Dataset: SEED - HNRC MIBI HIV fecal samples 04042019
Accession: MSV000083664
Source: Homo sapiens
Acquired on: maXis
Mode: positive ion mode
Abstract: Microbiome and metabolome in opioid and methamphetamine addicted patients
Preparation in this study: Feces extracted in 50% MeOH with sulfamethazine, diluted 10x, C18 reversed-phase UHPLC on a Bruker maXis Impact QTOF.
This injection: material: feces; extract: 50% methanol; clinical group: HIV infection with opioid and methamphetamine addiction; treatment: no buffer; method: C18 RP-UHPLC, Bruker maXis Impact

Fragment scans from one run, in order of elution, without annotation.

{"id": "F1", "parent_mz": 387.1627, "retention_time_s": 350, "mz_array": [136.9212, 154.9318, 305.1100, 341.1289, 172.9414, 323.1184, 156.9299, 243.1622, 192.8811, 272.8387, 190.9520, 138.9188, 225.1510, 359.1413, 324.1259, 342.1336, 306.1154, 210.8902, 308.8586, 290.8433, 325.1169, 244.1708, 223.1386, 177.9512, 137.9180, 140.9127, 228.9006], "intensity_array": [100, 35, 17, 16, 14, 14, 6, 4, 4, 4, 4, 3, 3, 3, 3, 3, 2, 2, 2, 2, 1, 1, 1, 1, 1, 1, 1]}

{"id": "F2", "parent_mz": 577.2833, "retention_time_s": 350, "mz_array": [311.1269, 142.9380, 312.1275, 313.1240, 329.1379], "intensity_array": [100, 19, 15, 4, 3]}

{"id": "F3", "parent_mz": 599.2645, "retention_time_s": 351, "mz_array": [311.1265, 142.9385, 312.1309, 599.2620, 313.1255, 329.1371, 160.9467, 164.9184, 144.9376], "intensity_array": [100, 18, 14, 7, 5, 3, 1, 1, 1]}

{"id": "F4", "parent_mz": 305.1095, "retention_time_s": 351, "mz_array": [136.9205, 154.9306, 172.9425, 190.9557, 156.9303, 138.9163, 225.1485], "intensity_array": [100, 51, 17, 10, 8, 6, 5]}

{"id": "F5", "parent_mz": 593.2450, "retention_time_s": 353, "mz_array": [311.1263, 142.9380, 312.1293, 274.8825, 544.8242, 544.3259, 256.8686, 313.1244, 443.0775, 425.0670, 329.1324, 292.8883, 133.0836], "intensity_array": [100, 18, 11, 10, 9, 9, 7, 7, 5, 5, 4, 3, 3]}

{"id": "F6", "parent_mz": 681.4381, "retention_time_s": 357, "mz_array": [415.2817, 416.2858, 433.2934, 413.2650, 417.2836, 414.2721, 311.1259, 434.2971, 632.8828, 632.3737, 599.2615, 133.0848], "intensity_array": [100, 22, 10, 10, 6, 5, 3, 2, 2, 2, 2, 1]}

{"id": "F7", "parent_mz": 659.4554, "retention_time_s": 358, "mz_array": [357.2786, 311.1260, 358.2827, 355.2614, 339.2662, 312.1284, 359.2812, 447.0406, 189.1611, 599.2610, 610.3491, 321.2563, 149.1320, 195.1376, 207.1436, 175.1491, 639.3507, 203.1813, 142.9372, 215.1814, 296.8664, 243.2091, 263.2043, 247.1693, 340.2725, 337.2480, 219.1732, 581.3629, 133.1007, 135.1197, 448.0406, 216.1818, 258.9091, 600.2643, 278.8524, 465.0479], "intensity_array": [100, 47, 30, 18, 15, 13, 13, 9, 8, 8, 8, 7, 6, 6, 5, 5, 5, 5, 5, 5, 4, 4, 4, 4, 4, 4, 4, 4, 4, 4, 4, 4, 4, 4, 3, 3]}

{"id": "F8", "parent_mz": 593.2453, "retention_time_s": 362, "mz_array": [311.1259, 142.9383, 312.1304, 256.8708, 274.8822, 329.1336, 313.1232, 139.1113, 144.9344], "intensity_array": [100, 20, 14, 6, 5, 5, 4, 3, 2]}

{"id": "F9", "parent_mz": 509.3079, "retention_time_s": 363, "mz_array": [509.3113, 311.1276, 507.2000, 507.2941, 121.0635, 165.0889, 315.1797, 271.1512, 133.0833, 177.1218, 220.8772], "intensity_array": [100, 19, 19, 13, 11, 7, 5, 5, 5, 5, 5]}

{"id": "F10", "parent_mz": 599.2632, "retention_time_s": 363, "mz_array": [597.3600, 311.1269, 312.1296, 142.9375, 599.2635, 313.1259, 596.3572, 314.1291, 545.2178, 133.0845], "intensity_array": [100, 61, 9, 9, 8, 6, 3, 3, 2, 2]}

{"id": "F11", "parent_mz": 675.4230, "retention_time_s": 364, "mz_array": [675.4221, 191.1044, 301.1413, 302.1444, 311.1254, 192.1068, 443.0671, 672.4323, 425.0582, 593.2427, 249.1872], "intensity_array": [100, 99, 86, 27, 13, 10, 5, 5, 5, 4, 4]}

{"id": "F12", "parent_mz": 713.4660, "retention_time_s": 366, "mz_array": [713.4650], "intensity_array": [100]}

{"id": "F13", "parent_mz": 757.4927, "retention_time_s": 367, "mz_array": [757.4934], "intensity_array": [100]}

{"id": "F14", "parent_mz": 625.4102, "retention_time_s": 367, "mz_array": [622.0471, 625.4104, 623.0490, 540.0214, 588.3655, 478.0059, 558.0335, 541.0242, 456.0030, 393.9835, 476.0072, 413.9854, 588.8674, 415.9873, 331.9651, 351.9668, 177.1170, 589.3636, 289.9496, 133.0885], "intensity_array": [100, 54, 25, 12, 4, 4, 3, 3, 3, 3, 3, 2, 2, 2, 2, 2, 1, 1, 1, 1]}

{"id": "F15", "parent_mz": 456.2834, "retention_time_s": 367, "mz_array": [456.2820, 147.0845, 89.0617, 133.0893, 453.7756, 453.2734, 305.1664, 393.2206, 451.2435, 421.2343, 437.2480, 191.1117, 377.2052, 177.1165, 261.1381, 199.0996, 349.1930, 277.1057, 259.2105, 155.0730, 407.2131, 233.0742, 173.1026, 454.2779, 438.2519, 189.0472, 287.1533, 243.1261, 235.1406, 333.1800, 124.0837, 321.1299, 200.1056], "intensity_array": [100, 8, 8, 8, 6, 6, 5, 5, 5, 4, 4, 3, 3, 3, 3, 3, 3, 2, 2, 2, 2, 2, 2, 2, 2, 2, 2, 1, 1, 1, 1, 1, 1]}

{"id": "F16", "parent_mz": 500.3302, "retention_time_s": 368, "mz_array": [500.3280, 133.0941, 89.0653, 147.0898, 497.3187, 437.2636, 481.2934, 177.1237, 497.8209, 495.2895, 393.2350, 191.1187, 349.2072, 305.1759, 144.0852, 173.1071, 465.2778, 421.2476, 451.2603, 407.2313, 498.3226, 199.1065, 102.0741, 124.0877, 155.0764, 438.2679, 261.1483, 259.2223, 233.0851, 482.3006, 87.0499, 166.1005, 277.1145, 287.1664], "intensity_array": [100, 7, 7, 4, 4, 4, 4, 3, 3, 3, 3, 2, 2, 2, 2, 1, 1, 1, 1, 1, 1, 1, 1, 1, 1, 1, 1, 1, 1, 1, 1, 1, 1, 1]}

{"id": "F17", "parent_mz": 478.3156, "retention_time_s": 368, "mz_array": [478.3137, 133.0944, 89.0651, 147.0902, 475.3049, 437.2629, 475.8064, 177.1234, 393.2356, 191.1185, 349.2069, 305.1777, 451.2592, 465.2769, 173.1073, 421.2504, 233.0857, 377.2175, 277.1140, 261.1491, 259.2212, 476.3064, 155.0789, 87.0487, 199.1069, 407.2321, 171.0736, 148.0926, 438.2675, 321.1418, 243.1362, 347.1907], "intensity_array": [100, 10, 8, 7, 5, 5, 4, 4, 3, 3, 3, 3, 2, 2, 2, 2, 2, 2, 2, 1, 1, 1, 1, 1, 1, 1, 1, 1, 1, 1, 1, 1]}

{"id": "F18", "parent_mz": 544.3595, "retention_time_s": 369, "mz_array": [544.3575, 133.0941, 89.0651, 177.1234, 525.3239, 541.3500, 481.2927, 541.8501, 437.2640, 393.2362, 147.0900, 144.0861, 539.3186, 542.3512, 124.0883, 495.2902, 166.1006, 349.2066, 102.0741, 191.1195, 305.1774, 451.2614, 87.0495, 526.3246, 259.2217, 287.1646, 221.1533, 540.3206, 509.3068, 173.1062, 482.2999, 465.2801, 155.1088, 131.0783], "intensity_array": [100, 7, 4, 3, 3, 3, 3, 2, 2, 2, 2, 2, 2, 1, 1, 1, 1, 1, 1, 1, 1, 1, 1, 1, 1, 1, 1, 1, 1, 1, 1, 1, 1, 1]}

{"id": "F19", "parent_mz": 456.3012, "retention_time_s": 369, "mz_array": [456.2994, 133.0943, 147.0905, 89.0650, 453.7921, 453.2923, 191.1190, 377.2205, 305.1776, 393.2335, 233.0857, 421.2502, 277.1140, 437.2657, 349.2058, 261.1475, 177.1223, 451.2558, 171.0725, 321.1406, 119.0921, 453.2337, 173.1109, 199.1082, 189.0569, 259.2229, 161.1075, 454.2932, 155.0783], "intensity_array": [100, 14, 13, 12, 9, 7, 6, 6, 6, 6, 5, 5, 5, 4, 4, 4, 4, 3, 3, 3, 3, 2, 2, 2, 2, 2, 2, 2, 2]}

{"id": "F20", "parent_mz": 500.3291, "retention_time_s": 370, "mz_array": [500.3268, 133.0939, 89.0648, 147.0900, 481.2924, 437.2647, 497.3162, 177.1226, 349.2055, 393.2355, 497.8217, 495.2888, 465.2773, 144.0856, 191.1180, 305.1770, 199.1075, 377.2182, 421.2480, 498.3239, 451.2597, 173.1066, 124.0882, 243.1356, 102.0738, 233.0852, 261.1474, 277.1130], "intensity_array": [100, 8, 6, 4, 4, 4, 3, 3, 3, 2, 2, 2, 2, 2, 2, 2, 1, 1, 1, 1, 1, 1, 1, 1, 1, 1, 1, 1]}

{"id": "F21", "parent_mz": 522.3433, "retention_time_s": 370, "mz_array": [522.3417, 133.0939, 89.0653, 481.2930, 519.3318, 177.1226, 437.2653, 349.2053, 519.8354, 147.0886, 393.2342, 144.0853, 495.2884, 184.0840, 520.3344, 102.0736, 305.1762, 509.3051, 199.1062, 173.1059, 166.1005, 233.0842, 124.0875, 451.2583, 482.2934, 259.2212, 191.1187, 221.1511, 465.2759, 421.2523, 407.2301, 394.2400], "intensity_array": [100, 7, 4, 3, 3, 3, 2, 2, 2, 2, 2, 2, 2, 1, 1, 1, 1, 1, 1, 1, 1, 1, 1, 1, 1, 1, 1, 1, 1, 1, 1, 1]}

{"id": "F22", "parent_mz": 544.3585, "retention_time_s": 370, "mz_array": [544.3558, 133.0940, 89.0648, 525.3217, 177.1227, 541.3464, 481.2932, 437.2647, 541.8500, 144.0856, 539.3168, 393.2337, 147.0900, 495.2867, 166.1007, 542.3506, 349.2065, 526.3279, 87.0488, 173.1071, 102.0726, 191.1203, 259.2205, 221.1521, 540.3265, 199.1057, 465.2753, 482.2915, 509.3076, 421.2429, 155.1080, 124.0887, 305.1757, 188.1142], "intensity_array": [100, 6, 4, 3, 3, 3, 3, 2, 2, 2, 2, 2, 1, 1, 1, 1, 1, 1, 1, 1, 1, 1, 1, 1, 1, 1, 1, 1, 1, 1, 1, 1, 1, 1]}

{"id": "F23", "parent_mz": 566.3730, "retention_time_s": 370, "mz_array": [566.3707, 133.0939, 89.0646, 177.1233, 525.3231, 481.2924, 563.8656, 437.2625, 144.0860, 563.3634, 393.2350, 166.1002, 147.0893, 539.3183, 564.3635, 495.2849, 102.0734, 191.1187, 349.2048, 259.2208, 173.1059, 188.1147, 526.3243, 124.0881, 305.1738, 134.0981, 482.2966, 155.1084, 243.1362, 221.1528], "intensity_array": [100, 5, 3, 3, 3, 2, 2, 2, 2, 2, 2, 1, 1, 1, 1, 1, 1, 1, 1, 1, 1, 1, 1, 1, 1, 1, 1, 1, 1, 1]}

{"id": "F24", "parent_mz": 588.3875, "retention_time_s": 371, "mz_array": [588.3849, 133.0940, 89.0649, 177.1229, 525.3230, 569.3501, 481.2923, 585.3777, 437.2621, 144.0857, 166.1000, 393.2345, 585.8804, 188.1153, 349.2044, 539.3170, 583.3463, 526.3245, 221.1515, 570.3529, 147.0894, 155.1089, 87.0486, 586.3804, 259.2238, 495.2880, 102.0742, 210.1294, 243.1362, 451.2594, 199.1070], "intensity_array": [100, 5, 4, 3, 3, 3, 2, 2, 2, 2, 2, 2, 2, 1, 1, 1, 1, 1, 1, 1, 1, 1, 1, 1, 1, 1, 1, 1, 1, 1, 1]}

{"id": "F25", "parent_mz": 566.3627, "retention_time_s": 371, "mz_array": [566.3607, 133.0916, 294.2171, 89.0631, 177.1199, 525.3126, 481.2820, 563.3524, 144.0837, 563.8534, 393.2275, 437.2540, 166.0973, 147.0867, 295.2212, 539.3074, 564.3527, 495.2792, 287.1602, 526.3115, 87.0474, 407.2253, 199.1033, 349.1990, 124.0870, 421.2413, 438.2570, 221.1485, 80.0559, 377.2090, 243.1304, 188.1136, 259.2171, 465.2617], "intensity_array": [100, 6, 6, 5, 3, 3, 2, 2, 2, 2, 2, 1, 1, 1, 1, 1, 1, 1, 1, 1, 1, 1, 1, 1, 1, 1, 1, 1, 1, 1, 1, 1, 1, 1]}

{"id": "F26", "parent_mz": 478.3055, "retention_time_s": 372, "mz_array": [478.3045, 89.0637, 133.0918, 475.2932, 437.2596, 349.2005, 475.7976, 421.2330, 393.2258, 305.1709, 102.0721, 177.1199, 377.2080, 147.0873, 144.0814, 331.1941, 119.0918, 173.1049, 243.1328, 451.2503, 187.1200, 407.2301, 316.1970, 148.0914, 277.1067, 257.1608, 121.0728, 178.1217, 465.2673, 131.0763, 233.1986, 135.1221, 188.1181, 409.1929], "intensity_array": [100, 7, 6, 5, 5, 5, 4, 4, 4, 3, 3, 3, 3, 2, 2, 2, 2, 2, 2, 2, 2, 2, 2, 2, 1, 1, 1, 1, 1, 1, 1, 1, 1, 1]}

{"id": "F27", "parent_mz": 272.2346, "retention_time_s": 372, "mz_array": [90.0587, 95.0894, 109.1054, 85.1048, 71.0886, 183.1812, 67.0575, 81.0730, 91.0612, 123.1223, 83.0880, 97.1045, 96.0935, 270.3286], "intensity_array": [100, 21, 14, 5, 4, 4, 4, 3, 2, 2, 2, 2, 2, 2]}

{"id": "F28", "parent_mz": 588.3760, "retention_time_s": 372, "mz_array": [316.2009, 588.3752, 317.2061, 133.0901, 89.0630, 585.3665, 569.3417, 166.0972, 177.1202, 144.0824, 405.2492, 525.3202, 254.2236, 318.2050, 509.2986, 131.0744, 259.2167, 359.2413, 583.3376, 102.0722, 567.4312, 585.8636, 437.2498], "intensity_array": [100, 71, 17, 3, 3, 2, 2, 2, 2, 2, 2, 2, 2, 1, 1, 1, 1, 1, 1, 1, 1, 1, 1]}

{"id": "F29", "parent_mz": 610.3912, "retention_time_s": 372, "mz_array": [610.3894, 316.1999, 317.2029, 133.0911, 89.0627, 177.1210, 607.8770, 272.2351, 144.0828, 191.1154, 525.3102, 437.2523, 337.2524, 607.3883, 90.0606, 87.0475, 147.0874, 155.1045, 188.1133, 209.1225, 337.1261, 608.8816, 403.2501, 165.0982, 393.2290, 221.1437, 166.0988, 570.3444, 552.3275, 481.2808, 566.3679], "intensity_array": [100, 52, 10, 9, 5, 4, 3, 3, 2, 2, 2, 2, 2, 2, 2, 2, 2, 1, 1, 1, 1, 1, 1, 1, 1, 1, 1, 1, 1, 1, 1]}

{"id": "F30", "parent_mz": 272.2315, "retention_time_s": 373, "mz_array": [90.0576, 95.0885, 109.1046, 81.0725, 71.0875, 85.1042, 67.0554, 123.1220, 183.1801, 91.0604, 96.0927, 83.0884, 93.0725, 79.0575], "intensity_array": [100, 24, 13, 8, 7, 5, 3, 3, 2, 2, 2, 2, 2, 1]}

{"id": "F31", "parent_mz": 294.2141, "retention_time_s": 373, "mz_array": [294.2148, 112.0409, 267.1916, 266.1902, 285.2039, 284.1980, 241.1566, 242.1636, 267.1575, 225.1543], "intensity_array": [100, 24, 18, 16, 16, 13, 7, 6, 5, 5]}

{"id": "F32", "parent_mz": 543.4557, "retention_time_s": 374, "mz_array": [272.2312, 90.0576, 273.2346, 183.1804, 109.1044, 95.0884, 91.0610, 254.2191, 85.1038, 184.1834, 274.2378, 165.1692, 71.0877, 123.1208], "intensity_array": [100, 99, 17, 14, 4, 4, 4, 2, 2, 2, 2, 1, 1, 1]}

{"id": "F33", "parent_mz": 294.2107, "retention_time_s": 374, "mz_array": [294.2099, 112.0384, 266.1841, 284.1941, 285.1962, 259.1652, 267.1870, 276.2029, 223.1381, 288.1918, 255.2200, 241.1537, 268.1798, 79.0556, 81.9997, 97.9934, 286.2028, 95.0873], "intensity_array": [100, 33, 19, 14, 12, 10, 7, 7, 7, 6, 6, 6, 6, 6, 6, 5, 5, 5]}

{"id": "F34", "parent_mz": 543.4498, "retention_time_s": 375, "mz_array": [90.0566, 272.2282, 273.2316, 183.1785, 91.0598, 95.0872, 109.1035, 85.1026, 184.1821, 254.2171, 274.2332, 165.1669, 123.1190], "intensity_array": [100, 91, 16, 14, 4, 4, 4, 2, 2, 2, 2, 1, 1]}

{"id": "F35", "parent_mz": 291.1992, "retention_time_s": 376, "mz_array": [284.1929, 266.1817, 223.1375, 241.1481, 267.1859, 259.1613, 217.0502, 112.0378, 243.1629, 285.1919, 90.0557, 264.1682, 225.1546, 72.9629, 128.0029, 81.9968, 235.0628, 261.1790, 254.2122, 166.0548, 146.0126, 288.1899, 97.9940, 144.0347, 277.1889, 280.1212], "intensity_array": [100, 86, 41, 34, 21, 20, 17, 16, 13, 13, 12, 12, 10, 9, 9, 7, 7, 7, 7, 6, 6, 6, 6, 5, 5, 5]}

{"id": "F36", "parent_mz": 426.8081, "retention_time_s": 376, "mz_array": [310.1725, 328.1834, 284.1934, 266.1818, 90.0554, 302.2044, 241.1507, 223.1399, 346.1901, 267.1875, 285.1967, 259.1602, 311.1736, 272.2245, 399.2211, 252.2729, 329.1860, 320.2180, 243.1650, 183.1759, 303.2042, 261.1741, 225.1552, 221.1238, 109.1044, 304.2089, 282.1797, 347.1902, 327.2387, 332.1820, 337.2177, 264.1573, 196.2109, 254.2113, 314.1669, 355.2276], "intensity_array": [100, 96, 95, 88, 59, 45, 23, 23, 17, 15, 15, 14, 14, 14, 11, 10, 10, 8, 8, 7, 6, 5, 5, 5, 4, 4, 4, 3, 3, 3, 3, 3, 3, 3, 3, 3]}

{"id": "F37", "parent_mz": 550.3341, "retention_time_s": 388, "mz_array": [550.3354, 547.3610, 287.1447, 128.9584], "intensity_array": [100, 10, 6, 5]}

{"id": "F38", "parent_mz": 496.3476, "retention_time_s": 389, "mz_array": [184.0758, 104.1080, 496.3453, 86.0950, 313.2769, 494.3250, 125.0023, 185.0783, 493.3239, 105.1085, 478.3357, 98.9827, 166.0683], "intensity_array": [100, 37, 15, 9, 9, 6, 6, 5, 5, 5, 4, 3, 3]}

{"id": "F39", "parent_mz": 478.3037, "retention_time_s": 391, "mz_array": [478.3042, 475.2939, 475.7951, 339.3031, 451.2531, 133.0924, 121.0691, 233.2003, 407.2259, 89.0636, 102.0720, 165.0977, 199.1022, 147.0866, 184.1164, 363.1948, 177.1240, 476.2971, 111.0419, 408.2238, 149.1035, 391.2072, 287.1546, 277.2246, 144.0802, 166.0988, 119.0909, 271.1650, 233.0814], "intensity_array": [100, 5, 4, 4, 4, 4, 3, 3, 2, 2, 2, 2, 2, 1, 1, 1, 1, 1, 1, 1, 1, 1, 1, 1, 1, 1, 1, 1, 1]}

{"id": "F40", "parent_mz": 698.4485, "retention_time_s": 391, "mz_array": [698.4447, 133.0921, 177.1201, 233.1994, 89.0631, 277.2275, 407.2236, 144.0833, 695.4352, 121.0692, 166.0967, 451.2529, 695.9346, 165.0980, 654.9212, 188.1105, 234.2044, 149.1026, 147.0874, 363.1932, 210.1248, 361.2511, 495.2776, 102.0708, 452.2518, 221.1463, 632.3994, 259.2204, 696.4690, 278.2330, 408.2265, 655.4134, 134.0965], "intensity_array": [100, 5, 3, 3, 3, 3, 2, 2, 2, 2, 2, 2, 1, 1, 1, 1, 1, 1, 1, 1, 1, 1, 1, 1, 1, 1, 1, 1, 1, 1, 1, 1, 1]}
